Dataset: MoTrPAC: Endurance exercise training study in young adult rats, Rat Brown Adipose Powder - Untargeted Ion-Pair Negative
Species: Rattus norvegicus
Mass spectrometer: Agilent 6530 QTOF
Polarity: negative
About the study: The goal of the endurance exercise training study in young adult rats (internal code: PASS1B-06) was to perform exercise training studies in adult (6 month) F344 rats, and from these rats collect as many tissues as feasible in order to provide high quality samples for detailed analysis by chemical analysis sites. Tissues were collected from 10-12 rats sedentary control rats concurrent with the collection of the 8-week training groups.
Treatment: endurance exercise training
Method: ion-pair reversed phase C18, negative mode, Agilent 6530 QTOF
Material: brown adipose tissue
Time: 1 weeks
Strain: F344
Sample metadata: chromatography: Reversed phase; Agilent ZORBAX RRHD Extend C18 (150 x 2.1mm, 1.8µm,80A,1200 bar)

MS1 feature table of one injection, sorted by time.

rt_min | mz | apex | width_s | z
11.56 | 369.239 | 2.8e3 | 5 | -
11.56 | 838.193 | 2.4e3 | 7 | -
11.58 | 719.907 | 3.7e3 | 30 | 1
11.60 | 818.012 | 4.7e3 | 7 | 2
11.60 | 866.153 | 3.3e3 | 8 | 1
11.61 | 889.862 | 2.5e3 | 33 | -
11.65 | 974.839 | 2.1e3 | 26 | -
11.66 | 1122.187 | 7.8e3 | 7 | 1
11.66 | 1144.169 | 3.9e3 | 7 | 1
11.66 | 357.312 | 3.0e3 | 9 | -
11.66 | 560.590 | 2.6e3 | 6 | 2
11.66 | 343.260 | 2.6e3 | 6 | -
11.66 | 590.960 | 2.0e3 | 10 | -
11.68 | 477.183 | 7.2e3 | 5 | 1
11.68 | 590.926 | 2.7e3 | 10 | -
11.71 | 168.989 | 5.7e3 | 6 | -
11.75 | 784.149 | 4.9e3 | 6 | 1
11.75 | 485.334 | 2.2e3 | 10 | 1
11.78 | 339.302 | 9.6e3 | 8 | 1
11.78 | 756.184 | 2.2e3 | 6 | 1
11.79 | 465.227 | 2.4e3 | 5 | -
11.81 | 571.853 | 6.3e3 | 27 | -
11.81 | 725.116 | 4.9e3 | 8 | 2
11.83 | 822.133 | 2.9e3 | 5 | -
11.83 | 259.002 | 2.7e3 | 10 | -
11.86 | 590.936 | 2.3e3 | 12 | -
11.88 | 656.832 | 5.2e3 | 24 | -
11.88 | 826.787 | 4.6e3 | 22 | -
11.91 | 996.742 | 3.4e3 | 21 | -
11.93 | 244.986 | 4.9e3 | 9 | -
11.93 | 741.809 | 4.8e3 | 26 | -
11.93 | 911.765 | 3.5e3 | 13 | -
11.93 | 357.312 | 3.0e3 | 7 | -
11.94 | 864.180 | 2.5e3 | 6 | -
11.94 | 1081.720 | 2.4e3 | 21 | -
11.96 | 276.992 | 2.0e3 | 11 | -
11.98 | 343.261 | 4.3e3 | 8 | 1
11.98 | 141.017 | 3.5e3 | 22 | -
11.98 | 387.026 | 2.8e3 | 10 | -
11.98 | 180.990 | 2.5e3 | 11 | -
11.98 | 305.022 | 2.0e3 | 14 | -
11.99 | 463.016 | 3.8e3 | 13 | 1
11.99 | 990.724 | 2.5e3 | 31 | -
11.99 | 509.190 | 2.2e3 | 12 | -
12.03 | 381.010 | 4.9e3 | 12 | 1
12.03 | 383.984 | 4.1e3 | 10 | -
12.03 | 905.748 | 2.7e3 | 32 | -
12.03 | 814.753 | 2.4e3 | 11 | -
12.03 | 422.999 | 2.0e3 | 12 | -
12.03 | 377.966 | 2.0e3 | 9 | -
12.04 | 219.977 | 7.5e3 | 10 | -
12.04 | 374.993 | 3.0e3 | 8 | -
12.04 | 301.981 | 2.9e3 | 12 | -
12.04 | 465.987 | 2.8e3 | 13 | -
12.04 | 729.775 | 2.3e3 | 12 | -
12.06 | 310.904 | 5.3e3 | 22 | -
12.06 | 222.952 | 5.2e3 | 12 | -
12.06 | 299.007 | 4.2e3 | 21 | -
12.08 | 984.709 | 2.6e3 | 11 | -
12.08 | 457.000 | 2.5e3 | 12 | -
12.08 | 644.798 | 2.4e3 | 10 | -
12.09 | 565.838 | 5.1e3 | 30 | -
12.11 | 432.272 | 7.5e3 | 8 | 1
12.11 | 395.882 | 6.2e3 | 19 | -
12.11 | 480.860 | 4.5e3 | 21 | -
12.18 | 858.132 | 5.7e3 | 7 | 1
12.18 | 889.060 | 2.1e3 | 8 | 1
12.19 | 650.815 | 4.3e3 | 29 | -
12.19 | 820.770 | 3.2e3 | 31 | -
12.24 | 735.792 | 4.1e3 | 28 | -
12.26 | 389.241 | 4.7e3 | 8 | 1
12.26 | 218.986 | 2.0e3 | 8 | -
12.28 | 848.149 | 2.2e3 | 7 | 1
12.29 | 430.329 | 4.1e3 | 7 | -
12.29 | 427.354 | 2.3e3 | 6 | -
12.31 | 386.230 | 2.0e3 | 7 | -
12.34 | 276.992 | 2.3e3 | 16 | -
12.36 | 210.150 | 7.3e3 | 6 | 1
12.38 | 311.123 | 2.5e3 | 5 | -
12.38 | 1075.703 | 2.4e3 | 31 | -
12.38 | 343.260 | 2.4e3 | 8 | -
12.39 | 408.056 | 2.5e3 | 7 | -
12.39 | 545.022 | 2.3e3 | 6 | -
12.43 | 437.027 | 1.9e3 | 15 | -
12.46 | 924.126 | 4.0e3 | 6 | 1
12.46 | 872.145 | 2.7e3 | 7 | -
12.46 | 839.148 | 2.0e3 | 6 | -
12.48 | 414.261 | 9.7e3 | 6 | 1
12.48 | 850.165 | 6.7e3 | 8 | 1
12.48 | 1009.103 | 2.7e3 | 6 | 1
12.48 | 754.169 | 2.2e3 | 6 | -
12.49 | 531.017 | 2.7e3 | 17 | -
12.49 | 1094.082 | 2.6e3 | 7 | -
12.49 | 405.229 | 2.4e3 | 4 | -
12.54 | 563.020 | 2.9e3 | 17 | -
12.56 | 495.028 | 2.8e3 | 32 | -
12.58 | 479.019 | 2.3e3 | 6 | -
12.59 | 565.019 | 2.1e3 | 5 | -
12.61 | 433.022 | 2.3e3 | 12 | -
12.61 | 537.029 | 2.1e3 | 18 | -
